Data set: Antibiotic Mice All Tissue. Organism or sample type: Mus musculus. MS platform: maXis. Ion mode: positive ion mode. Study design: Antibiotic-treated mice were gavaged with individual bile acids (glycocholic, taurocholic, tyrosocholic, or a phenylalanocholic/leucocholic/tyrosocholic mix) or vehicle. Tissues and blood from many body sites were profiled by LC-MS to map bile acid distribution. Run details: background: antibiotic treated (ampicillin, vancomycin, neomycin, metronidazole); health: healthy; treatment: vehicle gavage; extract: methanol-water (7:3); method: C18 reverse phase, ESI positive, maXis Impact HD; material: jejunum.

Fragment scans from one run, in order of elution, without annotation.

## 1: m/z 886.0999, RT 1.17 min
mz: 265.079 644.015 645.010 266.082 149.031 244.135 266.047 704.441 243.135 630.575 139.034 568.067 714.885 540.614
norm. int.: 999 245 133 129 103 66 60 52 46 44 43 43 41 40

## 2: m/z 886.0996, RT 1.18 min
mz: 265.079 644.009 266.082 205.083 576.128 561.285 794.922 678.808 725.490 267.091 293.066 500.059 268.100 149.034 175.122
norm. int.: 999 340 129 84 64 59 52 50 49 49 44 44 43 43 43

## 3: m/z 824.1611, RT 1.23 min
mz: 622.031 203.140 623.031 366.153 784.415 168.068 127.048 698.136 712.203 175.121 115.044 132.102 204.124 481.028 157.130 692.061 706.970 614.154 324.157 588.201 221.075
norm. int.: 999 541 106 82 72 68 67 67 63 62 60 57 57 56 55 55 55 52 50 50 49

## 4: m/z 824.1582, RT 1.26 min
mz: 622.030 203.142 132.103 621.979 81.035 623.030 555.167 624.034 690.945 213.081 427.030 127.046 366.144 539.654 540.009 157.131 610.145 627.269
norm. int.: 999 391 162 94 78 77 75 74 69 66 65 59 57 56 56 51 51 51

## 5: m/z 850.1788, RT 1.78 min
mz: 229.154 231.169 230.154 646.920 623.037 99.035
norm. int.: 999 217 205 49 43 40

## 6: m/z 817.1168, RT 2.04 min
mz: 622.025 179.071 196.095 136.076 137.061 623.036 197.098 180.075 461.174 263.792 628.134
norm. int.: 999 490 425 215 129 125 118 55 43 42 41

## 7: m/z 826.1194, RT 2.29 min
mz: 622.030 188.071 205.097 623.033 189.073
norm. int.: 999 507 207 157 54

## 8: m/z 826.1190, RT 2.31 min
mz: 622.031 188.071 205.097 623.034 189.072
norm. int.: 999 452 173 125 51

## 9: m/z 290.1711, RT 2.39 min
mz: 136.063 152.056 135.029 153.041 110.036 119.036 118.066 86.093 153.019 136.027 84.046 203.103 94.041
norm. int.: 999 560 378 306 202 144 87 74 69 51 47 45 43

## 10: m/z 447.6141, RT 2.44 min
mz: 136.061 152.056 216.089 215.140 137.064 201.125 201.084 229.118 243.108 86.099 231.099 187.107 245.079 227.102 116.067 213.083 141.067 229.100 167.076 244.128 200.097 159.117 198.090 101.072 187.070 188.113 235.104 188.067 259.091 181.056 143.121 241.082
norm. int.: 999 436 153 150 138 100 97 84 84 80 76 71 64 63 61 60 59 59 55 55 53 51 50 47 47 47 46 46 46 45 41 40

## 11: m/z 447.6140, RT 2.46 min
mz: 136.063 152.056 216.090 173.125 137.066 200.140 129.066 215.139 229.113 171.112 153.060 259.092 246.100 170.052 229.093 155.078 198.091 227.098 233.061 187.069 201.094 258.107 243.129 187.144 245.076 86.091 185.155 159.088 188.111 199.076 228.102 203.115 241.079 260.170 299.143 169.103
norm. int.: 999 745 393 220 183 170 163 163 159 158 153 153 146 143 139 138 131 124 124 122 119 118 112 109 109 104 104 103 101 99 99 98 97 95 94 88

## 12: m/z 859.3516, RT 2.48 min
mz: 204.086 704.354 163.059 366.137 705.356 325.115 168.063 274.089 367.145 706.358 205.092 292.102 237.123 186.078 431.217 528.187 173.092 622.042 529.207 532.271 152.061 127.040 852.306 145.047 332.189 454.214 274.134 572.152 216.096 536.266 782.268 529.174 501.270 616.272 719.171 635.309
norm. int.: 999 592 533 413 241 228 167 155 153 150 145 139 119 116 107 105 101 100 98 96 85 82 82 81 78 75 74 70 67 64 64 60 59 56 53 51

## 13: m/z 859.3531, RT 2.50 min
mz: 204.086 704.347 366.140 163.060 173.092 705.351 205.088 690.250 325.112 454.219 532.259 622.024 152.059 367.148 501.263 145.051 431.211 528.195 697.301 535.245 168.066 292.102 274.143 136.064 146.054 237.119 706.341 852.300 326.118 454.728 330.178 164.062 572.143 235.112 691.250 201.084
norm. int.: 999 696 640 637 299 218 212 205 175 145 121 121 119 112 94 88 87 82 79 79 77 74 72 66 64 64 62 59 57 57 53 52 51 47 47 45

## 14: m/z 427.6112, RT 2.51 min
mz: 136.063 223.111 144.067 246.047 216.088 112.050 137.062 200.038 425.236 345.144 81.036 244.133 251.104 185.093 188.106
norm. int.: 999 169 164 126 104 96 91 88 88 70 52 46 42 41 41

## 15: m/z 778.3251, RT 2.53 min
mz: 204.088 163.059 704.349 366.140 173.092 205.089 168.067 705.349 136.061 274.140 431.210 138.054 532.258 528.196 367.139 145.051 186.081 775.392 152.058 367.104 501.272 164.061 584.297 329.181 548.258 454.725 533.257 529.205 556.156 126.062 776.374 137.064 706.339 704.258 520.257 206.090
norm. int.: 999 641 408 370 368 268 217 188 160 133 120 116 112 105 100 96 94 88 73 69 64 57 55 54 54 53 52 52 48 48 48 47 47 46 46 45

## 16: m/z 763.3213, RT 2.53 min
mz: 204.087 163.062 173.092 704.348 366.136 138.057 532.264 705.349 126.054 145.048 136.061 622.030 431.219 168.067 186.079 556.161 501.271 760.348 332.147 205.093 274.139 329.182 389.208 761.356 330.193 735.361 432.211 174.083 301.125 152.064 98.035 528.187 408.171 204.139 367.147 428.205
norm. int.: 999 338 313 247 215 198 190 176 157 135 129 128 118 114 111 109 108 104 83 82 77 72 65 62 54 52 51 50 50 49 48 48 47 44 43 43

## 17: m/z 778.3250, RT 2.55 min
mz: 204.088 173.092 704.351 163.060 366.141 145.052 705.350 168.064 274.140 138.054 186.073 532.263 205.095 501.268 528.197 329.167 164.065 126.055 533.272 367.139 556.156 127.043 206.093 431.226 584.291 686.322 712.304 609.295
norm. int.: 999 389 353 329 245 158 155 111 108 106 100 100 94 78 78 63 59 55 49 47 45 44 44 44 43 41 41 40

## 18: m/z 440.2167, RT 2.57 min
mz: 152.057 136.062 217.118 143.118 227.103 110.069 267.107 199.106 171.110 356.151 235.117 177.053 221.107 396.156 249.108 197.126 357.158 111.075 216.099 126.063 155.117 160.087 142.103 209.079 218.126 239.115 182.084 257.133 280.145 216.142 162.104 169.138 184.065 282.108 356.098 236.110
norm. int.: 999 933 683 535 475 419 396 353 256 190 160 141 140 139 126 125 125 119 114 112 110 109 108 103 103 103 102 101 101 97 94 93 93 93 93 92

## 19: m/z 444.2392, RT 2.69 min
mz: 215.139 228.135 201.123 217.119 159.077 173.129 116.066 227.102 229.133 212.105 186.127 216.141 244.098 187.110 315.131 216.098 196.060 199.148 199.107 228.104 200.139 243.135 159.113 197.133 183.112 204.134 313.150 114.054 269.165 147.072 329.180 171.072 301.192 214.124 171.154 185.090
norm. int.: 999 440 403 306 291 211 209 202 185 181 174 171 168 167 160 158 149 148 145 145 140 140 131 131 128 128 117 117 116 113 111 106 106 103 98 98

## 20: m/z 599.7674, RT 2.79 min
mz: 136.076 348.117 366.131 235.144 349.126 187.107 188.073 175.076 234.140 367.124 338.136 312.195 223.111 433.238 320.119 562.294 263.138 465.194 205.096 362.209 102.055 245.114 373.142 244.130 173.097 274.095 437.198 393.187 203.065 251.108 301.153 407.255 218.116 343.159 358.173 599.765
norm. int.: 999 377 294 260 105 98 95 95 90 90 87 78 74 74 68 68 68 67 62 61 60 60 58 57 56 55 50 49 48 48 48 45 45 44 44 43

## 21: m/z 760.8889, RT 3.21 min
mz: 413.169 431.185 342.133 414.173 360.143 670.324 432.191 343.137 240.144 612.348 671.312 758.382 759.366 324.119 758.334 404.193 193.084 316.114 408.234 285.115 136.082 528.219 284.156 430.069 301.129 259.095 444.244 373.168 355.164 138.059 274.091 172.154 314.165 433.180 213.094 244.128
norm. int.: 999 487 327 198 173 114 107 101 92 77 74 74 71 66 65 63 58 58 58 57 56 55 53 52 49 48 47 47 46 46 46 45 44 44 43 43

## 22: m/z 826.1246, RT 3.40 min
mz: 622.032 188.072 205.097 623.037 189.075
norm. int.: 999 503 197 131 71

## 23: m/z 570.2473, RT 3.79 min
mz: 570.246 518.243 552.233 500.249 177.056 553.233 534.232 536.259 554.267 183.151 555.269 556.266 167.038 147.115 481.128 484.211 211.144 240.147 475.690 521.254 244.140 225.034 145.024 349.170 201.129 488.209 506.250 480.178 542.175 485.214 519.242 567.790 110.074 523.259 530.767 448.213
norm. int.: 999 174 153 120 112 110 110 107 106 93 89 89 77 74 70 65 63 60 58 57 56 56 55 55 55 55 53 53 53 52 51 50 49 49 49 49

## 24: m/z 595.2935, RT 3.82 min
mz: 554.257 462.271 337.253 536.252 555.264 556.270 208.066 518.253 552.243 227.146 199.150 319.242 126.022 159.114 300.125 463.284 537.255 572.287 237.167 213.170 538.270 241.164 520.258 573.286 197.131 539.264 185.128 161.136 215.174 335.246 225.164 570.277 137.100 295.208 506.243 171.121
norm. int.: 999 502 422 389 306 206 188 185 169 167 127 126 116 116 111 108 106 106 92 88 86 79 77 76 73 69 69 68 67 66 66 64 61 56 55 54

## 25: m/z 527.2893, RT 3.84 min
mz: 520.263 126.023 462.271 502.252 480.281 521.266 355.264 337.256 522.264 484.242 503.255 463.275 481.287 504.255 356.271 485.243 161.135 523.267 208.066 464.266 486.243 491.268 319.245 338.257 159.120 482.262
norm. int.: 999 756 695 525 450 405 311 285 270 265 244 204 162 152 110 105 95 93 76 70 70 67 63 62 61 60

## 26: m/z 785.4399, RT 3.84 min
mz: 480.282 481.285 462.271 498.293 482.286 463.274 126.023 499.296 355.266
norm. int.: 999 297 282 168 95 93 53 50 42

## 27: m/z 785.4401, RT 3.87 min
mz: 480.284 481.287 462.273 498.298 482.282 463.272 126.024 337.254
norm. int.: 999 358 187 145 112 95 77 54

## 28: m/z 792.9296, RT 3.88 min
mz: 480.283 481.284 462.271 463.273 498.291 482.281 274.189 126.024 337.255 499.297
norm. int.: 999 310 292 105 102 84 73 67 48 47

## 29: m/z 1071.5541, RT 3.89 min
mz: 1069.551 480.280 1071.558 1051.535 1033.538 462.275 1052.540 1015.518 811.910 498.292 1034.531 481.276 1053.558 1035.534 1031.590 516.296 560.307 997.513 1016.556 812.393 516.323 1016.501 554.251 1033.626 812.917 559.319 1054.540 998.503 556.251 463.280 570.333 590.324 603.345 1017.546 1036.525 999.508
norm. int.: 999 754 446 257 244 196 188 179 168 165 164 146 140 131 128 122 118 115 114 101 98 96 95 92 84 83 73 71 70 69 66 66 65 65 62 61

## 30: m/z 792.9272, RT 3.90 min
mz: 480.282 481.285 462.272 126.023 274.187 463.274 498.293 482.285 278.156 337.255 355.264
norm. int.: 999 360 309 142 128 99 84 83 73 53 49
